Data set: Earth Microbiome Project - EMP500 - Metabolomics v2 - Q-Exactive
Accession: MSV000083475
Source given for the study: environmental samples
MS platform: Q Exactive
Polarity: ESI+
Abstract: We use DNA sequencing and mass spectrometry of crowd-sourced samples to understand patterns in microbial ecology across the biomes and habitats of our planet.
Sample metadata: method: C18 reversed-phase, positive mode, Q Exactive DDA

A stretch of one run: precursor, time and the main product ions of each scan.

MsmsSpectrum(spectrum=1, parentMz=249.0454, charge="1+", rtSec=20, peakList=[(119.0190, 14), (129.0031, 57), (131.0189, 7), (143.0189, 45), (147.0137, 100), (155.0189, 32), (159.0138, 23), (161.0295, 28), (171.0139, 12), (173.0294, 26), (177.0242, 17), (185.0293, 7), (189.0243, 53), (207.0347, 8), (219.0345, 4), (221.0508, 4), (231.0352, 4), (249.0455, 42)])

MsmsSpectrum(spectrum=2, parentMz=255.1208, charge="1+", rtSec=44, peakList=[(59.0432, 5), (169.1929, 7), (219.1492, 13), (237.1600, 13), (255.1201, 100)])

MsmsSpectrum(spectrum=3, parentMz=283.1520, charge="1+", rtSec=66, peakList=[(69.8910, 6), (80.0790, 6), (113.1241, 5), (138.0220, 10), (265.0637, 10), (283.1516, 100)])

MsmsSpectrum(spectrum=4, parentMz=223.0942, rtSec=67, peakList=[(58.0071, 10), (170.9577, 9), (176.9807, 14), (205.1337, 67), (223.0945, 100)])

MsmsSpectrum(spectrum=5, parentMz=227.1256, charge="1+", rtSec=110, peakList=[(50.0228, 4), (90.9766, 10), (125.0959, 11), (227.1247, 100)])

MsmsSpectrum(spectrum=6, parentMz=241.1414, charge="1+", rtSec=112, peakList=[(172.8706, 5), (177.1383, 63), (205.1332, 15), (223.1443, 69), (241.1389, 100)])

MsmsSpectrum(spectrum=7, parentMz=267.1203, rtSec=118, peakList=[(67.9100, 6), (75.0677, 6), (114.0660, 7), (115.0075, 6), (128.1353, 6), (179.1045, 8), (197.0123, 17), (249.1614, 11), (267.1205, 100)])

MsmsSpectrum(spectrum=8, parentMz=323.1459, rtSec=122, peakList=[(84.0805, 6), (116.9679, 7), (126.0911, 10), (132.0778, 6), (154.1899, 6), (185.1525, 7), (305.1362, 8), (323.1462, 100)])

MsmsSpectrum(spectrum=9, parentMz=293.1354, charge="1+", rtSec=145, peakList=[(55.0548, 4), (57.0049, 4), (78.0996, 4), (81.0700, 4), (86.0960, 4), (102.0913, 7), (107.0493, 7), (111.0967, 4), (149.0955, 4), (154.0869, 4), (197.7683, 5), (202.1060, 4), (235.1428, 7), (247.0544, 9), (270.0711, 6), (275.1241, 11), (275.1742, 5), (293.1356, 100)])

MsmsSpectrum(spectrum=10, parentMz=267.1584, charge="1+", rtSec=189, peakList=[(93.0698, 6), (99.0440, 10), (101.0597, 10), (107.0854, 7), (111.0803, 6), (121.1011, 12), (123.0803, 11), (125.0596, 13), (149.0959, 17), (163.1115, 6), (167.1064, 15), (189.1270, 11), (191.1063, 19), (207.1374, 7), (209.1170, 100), (231.1377, 9), (249.1478, 25), (267.1566, 68)])

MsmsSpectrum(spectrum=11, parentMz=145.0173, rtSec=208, peakList=[(56.9652, 100), (84.0810, 2), (86.0966, 3), (97.0075, 3), (100.9910, 4), (105.0698, 5), (117.0697, 5), (119.0015, 26), (121.9660, 5), (122.0191, 37), (128.1072, 2), (130.0775, 2), (137.0120, 21)])

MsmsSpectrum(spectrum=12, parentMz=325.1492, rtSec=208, peakList=[(79.0543, 3), (81.0335, 2), (83.0493, 5), (93.0699, 3), (95.0854, 2), (97.0646, 3), (125.0960, 2), (139.1115, 21), (141.0404, 3), (169.0354, 100), (181.0495, 3), (289.2266, 2), (307.1375, 4), (307.2391, 2)])

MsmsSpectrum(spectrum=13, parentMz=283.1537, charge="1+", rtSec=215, peakList=[(93.0698, 32), (95.0490, 20), (95.0855, 30), (99.0440, 85), (101.0595, 57), (107.0856, 28), (109.0647, 17), (121.1011, 17), (135.1168, 45), (137.0959, 28), (145.1012, 30), (163.1115, 72), (205.1220, 58), (223.1324, 85), (227.1276, 57), (247.1324, 61), (265.1431, 100), (283.1518, 65)])

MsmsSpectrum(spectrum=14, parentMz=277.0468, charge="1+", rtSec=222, peakList=[(79.0544, 10), (81.0701, 17), (93.0699, 15), (95.0855, 16), (105.0698, 12), (107.0854, 14), (109.1011, 19), (119.0853, 11), (121.0647, 11), (121.1008, 16), (125.0593, 12), (133.1011, 21), (135.1167, 11), (147.1164, 10), (149.0961, 14), (151.0386, 11), (259.1694, 14), (277.0469, 100)])

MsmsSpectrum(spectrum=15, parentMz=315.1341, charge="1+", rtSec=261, peakList=[(60.0812, 5), (81.0699, 6), (85.0284, 71), (86.0318, 16), (136.0754, 8), (148.0757, 6), (150.0911, 6), (174.0915, 5), (191.0816, 8), (227.1179, 13), (243.1127, 7), (255.1131, 14), (256.1621, 12), (269.1282, 12), (287.1384, 19), (297.1230, 10), (300.1104, 5), (315.1318, 100)])

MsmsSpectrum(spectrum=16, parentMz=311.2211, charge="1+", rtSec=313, peakList=[(67.0545, 26), (71.0858, 32), (81.0700, 30), (83.0855, 32), (93.0698, 23), (95.0491, 22), (95.0854, 26), (97.1011, 27), (99.0803, 32), (107.0853, 24), (109.1011, 35), (125.0960, 33), (139.1115, 33), (155.1065, 23), (163.1115, 45), (275.2002, 31), (293.2107, 100), (311.2193, 52)])

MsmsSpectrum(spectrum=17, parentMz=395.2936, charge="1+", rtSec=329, peakList=[(95.0855, 9), (143.0855, 39), (145.1012, 25), (157.1012, 15), (159.1170, 10), (169.1011, 31), (171.1167, 12), (183.1168, 15), (197.1326, 12), (223.1476, 11), (225.1639, 24), (251.1795, 18), (287.2010, 10), (295.2060, 20), (313.2159, 28), (339.2325, 11), (377.2831, 21), (395.2905, 100)])

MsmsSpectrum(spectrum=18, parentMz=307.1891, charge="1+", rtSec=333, peakList=[(67.0546, 13), (71.0858, 28), (81.0700, 20), (93.0698, 12), (95.0854, 24), (99.0805, 30), (105.0699, 9), (107.0852, 10), (109.0648, 20), (109.1012, 14), (121.1011, 9), (137.0599, 18), (145.1009, 9), (153.0908, 11), (179.1063, 9), (191.1060, 16), (289.1793, 22), (307.1876, 100)])

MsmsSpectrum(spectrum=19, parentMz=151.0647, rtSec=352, peakList=[(95.0490, 2), (96.0525, 1), (105.0335, 28), (106.0368, 22), (107.0391, 40), (151.0651, 100)])

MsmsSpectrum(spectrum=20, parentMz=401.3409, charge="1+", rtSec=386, peakList=[(69.0702, 13), (81.0699, 21), (95.0854, 27), (107.0854, 15), (109.1011, 28), (119.0855, 11), (121.1011, 15), (133.1009, 13), (135.1167, 15), (145.1009, 16), (147.1167, 16), (149.1325, 11), (159.1166, 19), (161.1324, 12), (283.2414, 15), (365.3200, 55), (383.3306, 54), (401.3436, 100)])

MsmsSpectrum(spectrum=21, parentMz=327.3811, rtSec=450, peakList=[(57.0703, 3), (62.0604, 81), (63.0637, 9), (69.0701, 4), (81.0700, 3), (83.0856, 3), (89.0597, 3), (95.0855, 3), (97.1012, 2), (121.1011, 2), (123.0074, 2), (141.0181, 3), (186.2214, 3), (187.0236, 3), (187.2248, 4), (309.2994, 3), (310.2816, 7), (327.3812, 100)])

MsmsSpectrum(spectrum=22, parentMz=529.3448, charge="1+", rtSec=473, peakList=[(57.0702, 3), (59.0497, 3), (60.0412, 3), (81.0701, 5), (87.1239, 3), (89.9519, 3), (107.0853, 4), (120.0297, 3), (126.8329, 3), (223.0255, 3), (233.1146, 28), (319.1858, 5), (319.2237, 100), (421.7227, 4)])

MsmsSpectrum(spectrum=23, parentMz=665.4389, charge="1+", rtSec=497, peakList=[(67.0544, 9), (81.0700, 15), (93.0700, 11), (95.0856, 12), (97.1013, 11), (107.0854, 7), (109.1011, 7), (119.0856, 6), (121.1009, 12), (123.1169, 6), (131.0857, 6), (151.1109, 6), (211.0940, 8), (277.2153, 8), (396.0528, 6), (477.3360, 9), (647.4285, 7), (665.4373, 100)])

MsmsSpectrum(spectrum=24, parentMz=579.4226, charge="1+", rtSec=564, peakList=[(57.0567, 5), (72.0085, 5), (73.0079, 6), (142.9384, 20), (164.9203, 100), (239.2367, 7), (334.1186, 7), (579.4223, 38)])

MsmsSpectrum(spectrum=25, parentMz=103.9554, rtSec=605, peakList=[(61.8871, 3), (62.9294, 100), (69.9542, 3)])

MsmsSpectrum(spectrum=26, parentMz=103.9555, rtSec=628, peakList=[(58.9001, 5), (62.9295, 100), (70.9054, 7)])

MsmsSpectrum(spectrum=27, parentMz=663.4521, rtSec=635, peakList=[(57.0703, 22), (59.0497, 7), (63.9875, 5), (105.0546, 7), (140.8990, 6), (327.0768, 25), (383.1388, 36), (439.2035, 59), (468.3785, 7), (495.2655, 100), (551.3298, 47), (551.4077, 10), (592.7605, 8), (607.3898, 25)])

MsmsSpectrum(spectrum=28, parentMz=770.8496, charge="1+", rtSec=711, peakList=[(75.9902, 3), (90.9766, 56), (91.0983, 3), (122.0108, 3), (128.8663, 3), (158.9640, 59), (226.9514, 100), (350.6985, 4), (362.9256, 16), (393.4171, 4), (430.9156, 5)])

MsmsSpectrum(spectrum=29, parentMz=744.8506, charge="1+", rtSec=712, peakList=[(50.0449, 3), (64.9777, 52), (73.0102, 3), (79.0352, 3), (90.9765, 5), (158.9642, 5), (200.9521, 100), (226.9488, 5), (336.9280, 25), (404.9128, 5), (536.9553, 3)])

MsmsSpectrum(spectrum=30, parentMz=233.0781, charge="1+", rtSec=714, peakList=[(64.9777, 11), (71.0673, 6), (78.0670, 5), (84.0606, 6), (164.9201, 22), (169.2175, 6), (233.0782, 100)])

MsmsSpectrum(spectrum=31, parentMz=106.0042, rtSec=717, peakList=[(60.9869, 5), (64.9276, 70), (78.9971, 14), (96.0525, 2), (97.0075, 100), (99.0032, 9)])

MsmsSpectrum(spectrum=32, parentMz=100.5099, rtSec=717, peakList=[(57.9352, 35), (58.9431, 13), (59.0608, 6), (59.9306, 100), (72.9373, 19), (75.9455, 18), (89.0019, 21), (90.9476, 11), (93.9559, 16), (98.0072, 14), (98.9613, 3)])

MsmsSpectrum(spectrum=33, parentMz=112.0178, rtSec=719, peakList=[(70.9420, 100), (71.9404, 5), (88.0042, 4), (88.9523, 56), (89.0019, 40), (97.0095, 2), (98.0072, 22), (106.9628, 14)])

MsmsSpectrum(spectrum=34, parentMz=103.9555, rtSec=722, peakList=[(60.9868, 6), (62.9294, 69), (78.9972, 14), (97.0076, 100), (99.0032, 6)])

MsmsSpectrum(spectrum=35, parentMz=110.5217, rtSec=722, peakList=[(72.9373, 6), (77.9988, 14), (87.0040, 100), (88.0041, 13), (90.9476, 5), (96.0092, 6), (97.0094, 5), (108.9582, 2)])

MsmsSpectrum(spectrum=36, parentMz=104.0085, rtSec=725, peakList=[(60.9868, 5), (62.9294, 39), (78.9971, 15), (97.0075, 100), (99.0031, 6)])

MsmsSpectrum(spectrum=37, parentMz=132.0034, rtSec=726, peakList=[(60.0811, 2), (62.9294, 36), (72.9373, 100), (73.0286, 5), (88.0042, 22), (89.0019, 9), (90.9031, 21), (90.9476, 61), (97.0091, 18), (98.0071, 7), (99.0032, 34), (103.9554, 4), (108.9581, 17), (113.9636, 67), (115.9641, 5), (117.9590, 3), (121.9660, 33), (122.0191, 67)])

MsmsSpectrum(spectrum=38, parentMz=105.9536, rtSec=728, peakList=[(54.0424, 3), (60.9868, 6), (64.9276, 90), (64.9550, 3), (78.9971, 14), (96.0524, 17), (97.0075, 100), (99.0032, 10)])

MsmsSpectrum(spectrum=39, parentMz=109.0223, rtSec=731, peakList=[(51.9405, 3), (67.0545, 2), (67.9352, 100), (68.9354, 3), (68.9430, 5), (72.9373, 5), (85.9454, 4), (86.0064, 12), (87.0040, 15), (90.9476, 4), (103.9559, 4)])

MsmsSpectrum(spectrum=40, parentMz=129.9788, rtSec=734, peakList=[(70.9419, 15), (71.9296, 10), (77.9989, 7), (78.9973, 6), (86.0062, 5), (87.0040, 100), (88.9526, 24), (89.9397, 4), (96.0092, 13), (97.0075, 36), (106.9630, 6), (107.9503, 16), (111.9682, 11), (113.9635, 27), (118.9672, 4), (120.0233, 10), (125.9608, 22), (129.9787, 5)])

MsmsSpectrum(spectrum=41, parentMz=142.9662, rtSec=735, peakList=[(56.9427, 6), (72.9373, 10), (73.9378, 14), (79.0180, 13), (84.9597, 9), (90.9477, 10), (97.0075, 29), (102.0129, 7), (113.9637, 12), (114.9658, 19), (115.9640, 10), (116.9716, 9), (118.9672, 11), (119.9508, 10), (120.0235, 100), (131.9740, 8), (132.9757, 11), (142.9669, 45)])
